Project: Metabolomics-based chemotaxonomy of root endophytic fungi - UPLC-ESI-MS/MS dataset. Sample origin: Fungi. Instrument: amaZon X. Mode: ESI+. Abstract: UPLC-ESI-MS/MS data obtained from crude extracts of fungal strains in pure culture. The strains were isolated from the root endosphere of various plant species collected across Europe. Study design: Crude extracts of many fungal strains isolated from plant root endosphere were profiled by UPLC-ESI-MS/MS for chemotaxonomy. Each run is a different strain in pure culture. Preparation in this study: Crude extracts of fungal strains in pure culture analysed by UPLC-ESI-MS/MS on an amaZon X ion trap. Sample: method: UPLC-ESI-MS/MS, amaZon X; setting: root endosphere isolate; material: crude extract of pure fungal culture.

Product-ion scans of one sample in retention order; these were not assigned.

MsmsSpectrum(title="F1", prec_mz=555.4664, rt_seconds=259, mass=[215.1463,219.1468,259.1465,318.2097,345.0846,379.1157,422.9885,423.1945,424.2080,449.2184,457.2096,467.0851,468.0850,494.2106,507.9277,511.2775,512.2141,512.3998,537.1223,537.2746,538.0845,546.4592], intensity=[4,6,6,15,10,8,7,27,4,20,11,6,15,5,10,100,13,20,11,6,10,17])

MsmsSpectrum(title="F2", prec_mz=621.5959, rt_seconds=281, mass=[175.0518,177.1062,195.1011,214.9961,215.2560,221.0571,239.1418,259.0745,283.2109,284.1367,327.1354,339.2095,346.9591,371.0852,383.0573,401.2444,426.9959,533.1783,557.8352,559.1747,577.2820,603.1436], intensity=[40,73,59,73,42,35,69,48,84,67,100,43,35,34,46,56,45,87,35,71,95,69])

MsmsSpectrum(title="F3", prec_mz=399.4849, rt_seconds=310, mass=[133.0813,145.0718,171.0869,177.1237,214.0429,221.0597,227.2818,237.0977,237.7726,283.0815,327.1152,337.1370,340.1012,354.0319,355.1422,363.1341,371.1788,377.1625,377.6804,380.1517,381.2303,384.9337], intensity=[81,41,37,100,35,36,45,33,31,48,34,55,43,37,88,31,87,60,32,33,82,32])

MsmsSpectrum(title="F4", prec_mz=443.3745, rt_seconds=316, mass=[133.1057,177.0758,214.0749,239.1116,283.0245,327.1553,371.2133,383.0905,385.1523,399.2003,400.1082,401.2517,406.1352,407.1665,412.1256,415.1504,421.1997,424.1427,425.0828,427.0683,432.6888,433.2398], intensity=[40,22,20,13,15,15,14,17,100,16,11,11,21,18,13,13,24,35,36,18,38,15])

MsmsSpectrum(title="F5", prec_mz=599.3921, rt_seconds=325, mass=[320.2117,341.2057,341.9157,358.3664,368.1171,385.0719,437.0221,438.2321,459.1760,537.1844,544.2447,552.0486,555.2805,562.1569,563.2181,564.2356,569.1788,569.7184,574.1493,579.9097,581.0800,581.9570], intensity=[16,48,19,17,18,17,19,18,17,19,17,24,100,21,49,27,19,20,16,26,30,28])

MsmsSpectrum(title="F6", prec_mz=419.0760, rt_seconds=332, mass=[157.0756,175.0702,203.1133,239.0998,241.1263,257.1352,293.1235,305.1297,306.1839,329.1826,335.2446,347.2069,348.1865,353.1957,365.2055,371.2620,383.1845,384.1944,389.2401,399.2489,401.1995,402.2268], intensity=[6,7,5,8,5,22,6,20,5,6,5,51,8,5,15,6,26,8,5,8,100,22])

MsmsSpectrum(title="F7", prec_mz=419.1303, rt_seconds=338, mass=[175.0710,203.1567,241.0597,257.0893,265.0739,305.1145,307.1158,311.0200,329.1410,347.1381,353.1404,357.1252,365.1343,373.2040,381.1386,382.1837,383.2020,387.1797,399.1943,400.2249,401.1999,402.0469], intensity=[5,4,4,6,5,5,5,5,7,8,5,5,9,7,10,4,7,6,55,16,100,7])

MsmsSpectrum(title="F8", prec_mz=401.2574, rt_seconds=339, mass=[133.0441,145.0871,198.0778,215.1391,221.0512,239.1297,255.0547,290.1365,299.0933,311.0068,312.9366,342.9864,355.1151,357.1873,365.2220,368.1796,371.0653,381.2098,382.2033,383.0903,383.2828,384.1620], intensity=[25,24,25,27,31,23,27,23,31,26,25,41,47,29,100,23,38,63,63,93,33,36])

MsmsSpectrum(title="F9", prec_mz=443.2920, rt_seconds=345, mass=[204.9993,214.1250,315.1085,343.0917,381.1696,385.1465,410.1118,423.1042,424.1835,425.1987,426.1886,427.2300,432.6754], intensity=[12,3,4,4,4,8,4,3,4,100,25,4,3])

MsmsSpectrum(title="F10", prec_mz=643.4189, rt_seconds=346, mass=[217.0844,265.0530,411.2151,488.9441,497.2945,511.1891,566.0211,578.9319,581.1890,599.2412,600.2817,604.8185,609.9788,610.8297,623.1400,624.1356,624.3963,625.1883,626.1736,626.8914,629.3666,632.3657], intensity=[22,14,33,15,15,38,15,28,25,66,30,14,14,18,40,100,34,76,14,25,16,18])

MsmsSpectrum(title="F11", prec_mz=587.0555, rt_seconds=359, mass=[260.9825,262.0197,341.0138,341.9911,353.1614,525.2758,526.2593,527.2048], intensity=[100,10,23,13,13,58,18,3])

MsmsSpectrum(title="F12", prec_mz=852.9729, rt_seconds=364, mass=[398.3252,399.3521,560.3623,561.3236,706.4208,707.4009,708.4503], intensity=[25,3,4,4,100,48,11])

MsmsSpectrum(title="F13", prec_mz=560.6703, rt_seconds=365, mass=[331.1468,366.2011,367.2028,380.2739,381.1674,384.1804,398.3160,399.2459], intensity=[3,4,4,22,4,3,100,16])

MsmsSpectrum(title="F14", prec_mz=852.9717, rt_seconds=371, mass=[398.3107,399.3207,706.3959,707.3751,708.4103], intensity=[25,6,100,46,12])

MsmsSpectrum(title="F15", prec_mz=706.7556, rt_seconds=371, mass=[380.3855,398.3226,399.3054,560.3333,561.3525,562.3315], intensity=[5,37,7,100,31,6])

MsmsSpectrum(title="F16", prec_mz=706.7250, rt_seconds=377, mass=[380.2967,398.3188,399.2969,560.3378,561.3303,562.4236], intensity=[6,35,8,100,35,5])

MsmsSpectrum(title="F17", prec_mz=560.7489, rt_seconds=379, mass=[366.1800,367.1160,380.2889,381.3120,384.3350,398.3275,399.2872,400.2477,441.1591,448.2481,475.2240,499.0946,502.1165,526.9594,529.0322,529.9495,531.2930,541.1113,541.5859,542.1796,543.1545,544.2711], intensity=[9,7,27,7,7,100,37,7,8,11,9,9,7,11,19,12,8,17,8,24,30,9])

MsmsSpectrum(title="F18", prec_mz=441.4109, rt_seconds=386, mass=[273.0861,274.1580,275.0908,277.1052,287.0554,288.0234,295.0892,379.2471,381.2298,397.2295,399.2041,405.1520,407.9342,408.1269,410.1581,422.1459,423.1598,424.1582,425.1842,432.6756,433.0849,439.8924], intensity=[27,4,6,5,100,5,5,9,18,11,16,5,6,5,5,10,23,15,20,6,4,4])

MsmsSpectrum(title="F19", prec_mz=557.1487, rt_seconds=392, mass=[497.0224,498.0111,525.0054,525.9737,526.9919,527.9727,529.0150,530.0028,539.0061,539.9965,541.0084,541.9573,542.9568,543.9801], intensity=[10,4,100,81,25,3,15,5,31,12,3,98,38,9])

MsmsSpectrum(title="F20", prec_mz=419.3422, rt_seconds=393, mass=[123.0805,141.0493,225.0812,239.1623,241.0702,249.1179,259.1319,261.1903,265.1991,313.2638,331.1859,353.1275,365.1927,366.1965,371.2096,382.1674,383.1768,384.1745,389.1758,400.2408,401.2222,402.2530], intensity=[5,5,7,5,4,5,5,7,4,4,4,5,15,4,9,4,58,18,7,6,100,14])

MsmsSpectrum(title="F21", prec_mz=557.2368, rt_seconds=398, mass=[497.0306,498.0190,524.9977,525.9764,526.9779,529.0059,530.0043,539.0021,540.0491,541.0368,541.9762,542.9824,543.9589,555.2141], intensity=[6,3,94,86,31,14,6,43,11,4,100,21,6,7])

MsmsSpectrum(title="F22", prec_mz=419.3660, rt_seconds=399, mass=[237.1699,249.1292,257.1189,259.1161,261.2723,273.0848,277.1704,307.1807,325.1912,335.1803,337.1693,347.1102,353.2650,365.1771,366.1689,382.1985,383.1979,384.1375,389.2571,400.3074,401.2219,402.2004], intensity=[5,6,4,5,6,5,6,6,5,5,5,6,15,22,6,5,48,11,10,15,100,29])

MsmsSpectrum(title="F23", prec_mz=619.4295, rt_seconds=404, mass=[261.0026,340.9857,527.0362,528.0350,554.9777,555.9485,556.9718,586.9828,587.9664,588.9678,601.0035], intensity=[6,5,10,7,54,17,4,100,35,6,6])

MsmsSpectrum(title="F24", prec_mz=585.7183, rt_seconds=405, mass=[353.1786,354.2027,355.1208,437.2796,439.1744,511.0179,525.2469,526.2414,526.9803,527.2736,554.9581,569.0474], intensity=[12,3,6,6,3,16,100,26,9,8,5,3])

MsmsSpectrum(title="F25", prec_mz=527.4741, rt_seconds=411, mass=[273.1086,307.1193,337.0920,349.1935,353.1757,354.0900,355.1332,356.1036,367.1416,368.1775,439.1765,441.1243,441.3864,457.2054,458.2752,459.2073,460.3041,467.1565,491.3046,509.2746,510.2068,511.2855], intensity=[8,5,11,4,10,5,55,9,19,8,13,4,4,73,14,4,5,6,8,100,40,6])

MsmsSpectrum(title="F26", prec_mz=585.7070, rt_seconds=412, mass=[260.9953,369.1774,508.9695,511.0012,525.2634,526.2391,527.0261,527.3010,540.9904,554.9636,569.0513], intensity=[5,10,11,18,100,25,8,4,9,8,4])

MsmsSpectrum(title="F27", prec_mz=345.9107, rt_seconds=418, mass=[254.2252,255.1810,266.2977,272.2611,273.2852,284.2568,292.2818,293.2722,308.2853,309.3245,310.2897,311.2607,326.2804,327.2741,328.2866,329.3119], intensity=[21,5,3,49,7,8,26,7,16,4,100,18,46,10,55,10])

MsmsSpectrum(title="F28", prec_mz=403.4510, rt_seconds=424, mass=[217.0942,223.0957,239.0897,241.1202,253.1584,259.1473,271.1893,275.1319,291.1252,309.1611,327.1966,331.2417,337.1865,339.1895,345.1711,349.2039,355.1987,367.2207,368.2497,373.2428,385.2407,386.2583], intensity=[8,12,9,19,15,8,7,9,7,8,7,7,10,6,10,18,19,64,15,12,100,26])

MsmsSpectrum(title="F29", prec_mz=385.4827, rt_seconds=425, mass=[223.1415,235.1109,237.1997,239.0920,241.1185,253.1367,255.1586,257.0816,259.1249,261.1188,271.0805,289.2078,293.1566,297.1204,311.1403,331.1640,337.1993,349.1954,350.2037,355.2711,367.2312,368.2381], intensity=[12,6,5,6,26,19,6,6,10,6,6,6,5,5,5,6,10,30,9,9,100,27])

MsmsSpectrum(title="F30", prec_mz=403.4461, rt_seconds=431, mass=[223.0839,239.1595,241.1706,253.0995,257.1307,259.1050,271.1160,291.1920,309.1969,327.1935,331.2246,337.2399,339.2211,345.1985,349.2057,355.2393,367.2422,368.2548,373.2249,383.2016,385.2182,386.2490], intensity=[6,7,11,10,6,8,6,7,8,9,8,10,6,8,20,23,55,22,10,8,100,34])
